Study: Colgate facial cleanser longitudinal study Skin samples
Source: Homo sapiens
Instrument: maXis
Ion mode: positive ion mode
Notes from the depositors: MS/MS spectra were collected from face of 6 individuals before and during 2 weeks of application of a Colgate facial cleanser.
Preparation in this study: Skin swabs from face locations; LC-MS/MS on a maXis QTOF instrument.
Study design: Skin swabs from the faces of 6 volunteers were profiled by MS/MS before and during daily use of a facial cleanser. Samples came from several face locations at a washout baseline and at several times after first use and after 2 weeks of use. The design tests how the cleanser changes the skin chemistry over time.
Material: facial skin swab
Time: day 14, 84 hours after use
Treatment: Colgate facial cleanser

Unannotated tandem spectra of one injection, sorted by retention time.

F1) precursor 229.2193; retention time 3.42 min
84.0552 773
86.0945 848
103.0741 735
111.0452 792
168.9899 471
184.1687 735
185.1640 415
187.1751 999
189.1063 697
206.8882 848
210.1630 735
210.1924 811

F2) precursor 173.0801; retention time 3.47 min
83.0886 169
149.9407 163
155.0693 179
155.0999 127
173.0783 999

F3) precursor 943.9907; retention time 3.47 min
189.1253 90
193.1207 88
219.0793 77
227.1471 86
253.1765 107
271.1631 107
273.1198 74
287.1608 70
293.1930 123
295.1629 88
296.1646 128
331.1257 91
339.1134 111
347.2153 97
365.0997 98
371.1114 77
374.2615 90
409.0605 88
421.2778 74
423.1460 82
456.2068 77
486.0398 142
509.0908 98
513.1089 77
542.3406 90
664.0640 75
725.9937 97
943.9944 999

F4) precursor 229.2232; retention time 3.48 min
86.0985 24
154.8663 24
170.0567 55
184.1713 250
185.1712 88
186.9663 50
195.1355 75
211.0971 62
217.9891 31
227.0956 36
229.2252 999

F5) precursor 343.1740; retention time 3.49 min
127.0717 765
135.0612 726
157.0984 402
161.0507 739
163.0734 895
176.0728 999
177.0842 817
180.9094 272
187.0742 648
191.1410 519
213.1523 454
217.0717 830
223.0025 376
223.0780 636
226.1054 843
230.0895 856
243.1215 687
273.1871 921
299.1866 636
300.1202 480
301.2540 778
303.0475 856
318.9283 662
325.0802 947
327.1809 389
341.0700 558
341.1769 415
341.2025 701

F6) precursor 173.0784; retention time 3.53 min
87.0638 162
108.0914 99
139.0802 138
145.1063 97
154.0866 128
156.0731 174
167.9486 111
173.0776 999

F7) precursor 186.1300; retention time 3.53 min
99.0726 210
109.1028 230
127.0946 246
139.1128 322
155.0366 359
163.1155 999
164.1177 177
181.1225 286
181.9469 121
186.1266 153

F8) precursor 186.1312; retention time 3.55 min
121.0683 134
127.0758 126
127.0916 218
135.9698 190
145.0936 92
163.1139 700
164.1600 57
172.0483 111
181.1253 223
181.9523 252
186.1337 999

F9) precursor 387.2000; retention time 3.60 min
85.0833 199
123.1170 235
147.0578 98
163.0770 182
184.0067 168
210.9906 137
214.0620 129
234.1480 118
242.0632 199
242.9933 187
269.1660 162
272.0402 137
278.1534 109
284.2150 134
285.1783 92
291.0745 143
291.1970 134
295.2487 199
298.1816 126
299.1168 109
303.1818 98
305.2470 182
313.1056 120
361.0083 95
364.9683 104
385.1809 98
385.2833 98
387.1944 999

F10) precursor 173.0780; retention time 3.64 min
95.0871 156
102.0877 102
128.1101 51
131.9316 196
150.0077 131
164.0603 27
173.0762 999

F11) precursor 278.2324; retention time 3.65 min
105.0719 182
107.0686 155
137.1335 200
151.0794 149
159.9694 185
161.0549 155
166.0853 113
174.0656 170
186.1889 298
187.0824 253
201.0449 158
203.0198 274
218.1101 209
239.0307 176
239.0855 152
260.2094 110
261.1296 116
274.1979 158
278.2340 999

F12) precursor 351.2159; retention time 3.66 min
81.0688 41
91.0555 116
101.0583 85
123.0787 133
151.1133 175
163.1513 124
171.1158 182
189.1173 138
211.1308 116
224.1514 121
237.1044 121
282.1851 131
305.1374 150
319.1142 85
321.2001 126
329.3122 129
333.1564 175
333.3006 95
349.1321 143
349.1876 82
351.2125 999

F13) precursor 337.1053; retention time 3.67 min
83.0280 67
189.0568 45
205.0858 104
219.0362 46
239.1228 38
260.0940 62
290.1760 45
293.1141 61
302.1765 104
317.2108 49
321.1737 63
331.2263 55
335.2036 61
337.1040 999

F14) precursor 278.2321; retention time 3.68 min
97.0657 143
99.0006 137
109.0993 112
127.0197 114
149.0201 93
163.1594 38
175.1170 120
203.0190 44
211.9914 120
230.2119 154
237.0708 135
239.0942 84
244.1254 131
254.0593 86
278.2307 999

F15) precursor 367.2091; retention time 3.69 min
110.0690 232
159.1152 220
165.0862 265
167.0680 147
175.1294 212
178.0917 171
183.0942 200
207.1052 249
209.1163 184
213.0538 86
215.0405 216
229.1227 126
237.0840 171
247.1646 163
249.1098 232
267.1377 277
277.0393 139
279.1519 139
285.1687 151
303.1789 122
307.1516 200
313.2263 155
329.2032 228
332.2092 269
349.1974 184
365.1331 999
365.1934 400
365.2424 139

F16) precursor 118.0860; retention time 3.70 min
98.9501 185
118.0876 999

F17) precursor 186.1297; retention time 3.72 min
75.0222 170
102.9484 255
102.9755 340
118.9423 208
127.0947 527
161.0974 268
163.1135 999
167.1304 272
181.1287 803

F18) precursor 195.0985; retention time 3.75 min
100.0429 666
135.0415 999
153.1384 809
153.9482 343
164.0298 590
170.9629 371
171.9588 105

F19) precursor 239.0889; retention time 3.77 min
97.1022 160
98.1038 174
99.9208 52
105.0732 136
127.0385 206
202.1264 204
239.0875 999

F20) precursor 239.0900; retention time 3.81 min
95.0871 74
95.1052 25
145.1040 23
179.1073 38
181.0795 89
182.0974 79
183.1781 79
205.1098 60
205.1733 69
205.1931 80
215.0022 66
223.1158 47
239.0880 999

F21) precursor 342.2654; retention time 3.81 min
111.1154 83
123.0785 88
123.1131 166
163.0781 193
175.1067 50
212.1460 128
231.1720 50
249.1812 85
251.2132 60
253.1152 76
268.1627 94
281.1675 33
298.8586 27
299.1072 101
301.2674 32
307.1917 83
321.2047 56
325.1686 113
326.2298 107
327.9740 20
340.0510 76
342.2639 999

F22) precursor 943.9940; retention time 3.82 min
81.0325 186
91.0552 182
107.0487 273
107.0852 190
111.0445 186
135.0806 328
169.0869 230
176.0969 266
185.1033 190
193.1212 237
209.1297 182
256.1720 226
258.1652 204
263.1725 259
273.1352 200
281.2072 193
289.1699 200
296.2087 270
310.0918 211
315.2022 226
325.2008 186
375.9953 190
385.2387 190
411.2637 281
412.2405 237
484.0950 211
643.2236 182
943.9910 999

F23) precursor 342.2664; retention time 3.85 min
92.0575 187
111.0826 184
163.0759 533
170.0251 147
181.0839 251
213.1128 147
221.1144 147
228.1243 202
243.0225 153
257.0829 165
259.2443 126
289.1467 132
305.2024 89
309.2067 248
323.2287 257
324.8501 40
325.1671 144
325.2945 52
326.2508 123
342.2631 999

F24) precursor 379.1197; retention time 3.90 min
99.0463 110
127.1136 50
173.0985 65
201.1401 47
223.1416 122
229.1350 62
239.1218 26
245.1308 76
271.0644 53
288.0845 42
319.1754 47
324.2328 53
329.0161 39
356.1981 67
360.2239 49
361.1194 81
361.1545 39
361.1865 58
377.1982 61
379.1180 999

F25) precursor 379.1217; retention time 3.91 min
93.0713 543
95.0484 771
111.0864 771
123.0814 684
149.0634 999
165.1234 728
181.0839 934
229.1565 901
237.0961 619
287.0447 380
298.1470 543
303.2345 500
333.1717 250
344.7640 196
345.2146 674
360.1772 543
362.2326 695
362.2657 467
363.2585 956
377.2317 478
377.3284 489

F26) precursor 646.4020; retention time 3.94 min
101.0601 193
114.0936 174
133.0845 212
134.0899 181
159.0992 244
159.1133 276
175.1125 311
177.1099 257
199.1304 181
205.1079 187
207.1139 216
209.1287 206
215.1303 926
216.1351 238
217.0857 178
218.0912 181
222.1546 222
232.1461 203
267.1087 200
287.1833 260
303.1902 216
304.1939 241
337.0935 241
369.1463 206
417.1540 482
492.2405 216
629.3630 333
646.4077 999

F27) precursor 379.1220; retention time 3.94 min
103.0730 158
137.1343 125
156.1098 219
174.1280 151
208.1354 139
215.1485 125
217.1942 153
237.1035 90
249.1118 144
297.1405 85
305.1334 85
311.1825 132
315.1544 120
329.2019 94
333.1751 80
335.1679 193
336.6506 40
345.2305 90
357.1928 94
361.1960 78
362.1014 68
362.2010 132
373.1130 106
377.1973 99
379.1221 999

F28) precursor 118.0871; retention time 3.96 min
90.9040 142
118.0863 999

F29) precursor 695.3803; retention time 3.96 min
79.0600 70
95.0499 89
97.0289 107
105.0716 192
115.0789 78
133.0705 103
143.1042 95
166.0641 68
188.1173 76
206.1268 77
207.1196 73
211.1079 78
215.1337 84
231.1389 71
245.1501 121
282.1840 85
284.0999 71
293.2086 89
333.1385 72
340.1259 135
347.1830 68
351.1159 70
387.0618 74
417.2022 82
692.3957 82
693.3320 117
693.4360 85
695.3852 999

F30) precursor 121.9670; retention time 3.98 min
121.0313 187
121.9656 999
122.0961 248

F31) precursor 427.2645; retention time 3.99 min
97.0629 136
125.0957 179
143.1085 47
175.0521 181
183.0612 117
183.1015 161
211.1386 201
239.0820 89
248.1721 186
302.1823 104
343.3691 141
347.1505 114
362.1562 154
375.2103 64
394.2323 124
404.1863 121
409.2941 94
411.2290 104
411.9998 129
425.1628 322
427.2634 999

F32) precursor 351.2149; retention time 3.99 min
88.0399 139
99.0380 159
133.0601 128
151.0735 98
171.1206 128
183.0947 61
189.0913 144
201.0009 155
201.1518 118
205.1214 96
213.1488 94
286.1599 115
289.1462 89
291.1445 118
293.1230 72
293.1767 144
306.1210 109
316.1831 89
335.1577 50
344.3715 39
345.2197 98
347.1132 83
349.2005 85
349.2255 87
351.2194 999

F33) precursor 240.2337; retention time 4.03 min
95.0872 194
105.0338 106
141.0964 135
151.1539 90
163.0743 999
164.0773 326
193.1291 71
205.1891 60
223.2072 93

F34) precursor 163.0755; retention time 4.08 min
105.0327 258
117.0594 223
163.0766 999

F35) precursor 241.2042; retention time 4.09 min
82.0775 672
95.0837 785
117.0935 785
123.1157 999
124.1238 644
139.1090 523
140.1397 140
147.1176 467
149.1338 467
163.0782 299
164.0838 597
165.0782 504
198.9597 411
219.1900 364
224.1994 747
241.2072 831

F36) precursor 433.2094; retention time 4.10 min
122.0862 96
155.0691 410
173.0783 84
179.0339 90
195.1796 113
199.0952 119
199.1557 103
215.1393 129
217.1060 175
227.1476 137
244.9908 109
249.1530 127
254.9830 119
257.1451 127
264.2353 159
273.1097 109
291.2046 100
299.1468 181
327.1604 88
329.1880 125
353.2123 84
369.2601 143
385.1542 141
389.1862 133
413.2174 96
414.2167 117
431.2430 163
433.2134 999

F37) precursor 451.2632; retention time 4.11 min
89.0626 149
99.0432 209
145.1048 117
155.0691 218
213.1170 133
217.1098 153
233.1259 153
251.1366 173
251.1755 122
279.1567 144
283.0623 133
328.1905 103
334.1731 162
393.2418 119
394.0935 97
397.2187 124
404.2119 135
405.1946 149
407.1712 99
408.1704 112
432.2540 117
433.2019 605
434.2071 173
434.2988 99
435.2162 151
448.2926 142
449.2653 268
451.2652 999

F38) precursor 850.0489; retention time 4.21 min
83.0522 52
133.1044 41
161.0969 50
167.0654 52
209.0897 41
227.9330 51
234.0921 71
242.1095 39
244.9386 49
256.9734 48
293.1843 42
319.9356 55
327.9875 41
330.9093 40
339.9371 42
340.9138 41
382.1879 40
468.2397 42
491.1234 41
543.9659 65
583.9671 49
621.3936 43
655.9725 47
675.9780 119
808.0109 999
809.0145 161
809.9995 51
850.0570 475

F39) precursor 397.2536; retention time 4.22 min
130.1220 407
133.0896 766
144.1026 378
147.1128 708
151.0714 369
151.1459 621
161.0615 543
175.0388 698
175.1108 466
181.8173 359
187.1584 466
195.0813 495
195.1069 514
217.0806 495
224.1467 427
243.1355 485
247.0713 592
252.2039 757
269.0275 563
299.1737 863
331.1785 466
337.2701 495
343.2805 388
374.0922 999
377.2714 669
388.1067 456
395.2487 582
395.3033 407

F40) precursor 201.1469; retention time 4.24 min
109.1006 90
119.0798 120
158.1525 54
158.9393 96
174.1026 82
183.1412 57
185.1118 44
191.0619 98
201.1494 999

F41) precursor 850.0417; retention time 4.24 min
153.0999 41
157.0930 40
172.1166 47
185.0991 37
185.1344 50
187.1105 38
191.0710 39
227.9274 42
245.9385 82
349.9768 40
379.2637 38
411.9401 41
429.9547 44
463.0772 40
477.3073 46
523.9620 49
543.9800 46
563.9563 65
583.9637 48
625.2355 44
655.9695 38
675.9815 127
677.0023 46
695.9817 44
807.9984 999
809.0107 170
809.9965 68
850.0430 313

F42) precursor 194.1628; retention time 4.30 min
113.9412 554
116.0752 562
118.0266 500
132.9583 406
134.0611 336
161.0583 375
169.9605 523
170.9751 382
171.0439 546
171.9566 539
175.1425 562
194.1628 999

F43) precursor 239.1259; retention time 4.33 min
94.0738 201
177.1369 232
239.1219 999

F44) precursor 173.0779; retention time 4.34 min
110.1049 206
155.0686 201
173.0780 999

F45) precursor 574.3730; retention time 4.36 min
87.0461 206
89.0594 767
90.0616 207
117.0900 156
131.0668 83
133.0859 999
144.1096 85
149.0889 79
163.0778 129
177.1138 371
206.0922 88
221.1431 260
222.1497 83
239.1424 174
245.1234 83
262.1058 82
265.1620 124
278.1833 97
283.1742 260
295.1813 76
327.2020 161
350.1746 103
371.2268 114
379.2361 76
415.2483 99
463.0280 97
557.3589 175
574.3698 652

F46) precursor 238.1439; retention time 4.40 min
105.0336 255
109.1043 999
137.0899 102
137.1059 88
163.0685 518
178.1270 685
195.1219 700
199.0250 219
223.1115 321

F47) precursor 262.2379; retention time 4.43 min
88.0737 70
107.0748 83
142.0986 114
155.0752 122
173.0477 99
214.2179 264
238.8869 73
245.1409 99
259.1273 93
262.2398 999

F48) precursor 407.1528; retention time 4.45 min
93.0333 90
123.1139 94
137.0580 95
161.1335 87
173.0648 84
201.1424 46
223.1613 31
232.1535 87
237.1500 116
285.0794 55
318.1953 99
319.1535 106
347.1601 26
365.2104 78
387.2360 124
391.2107 51
402.1014 66
405.2343 123
405.2737 70
405.3472 63
407.1565 999

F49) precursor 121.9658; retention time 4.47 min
113.9702 296
121.9644 999

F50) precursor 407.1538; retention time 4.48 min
123.0437 100
133.0867 123
161.1273 110
173.1268 100
210.9676 86
211.1703 113
243.1648 115
299.1914 96
301.1425 47
343.0196 45
352.0970 57
363.2140 80
371.2325 180
385.0282 121
389.0493 82
389.2751 53
405.2259 74
405.2639 70
407.1546 999

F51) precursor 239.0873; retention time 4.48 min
125.0997 236
137.1293 146
178.1212 501
179.1204 230
223.0831 178
239.0878 999
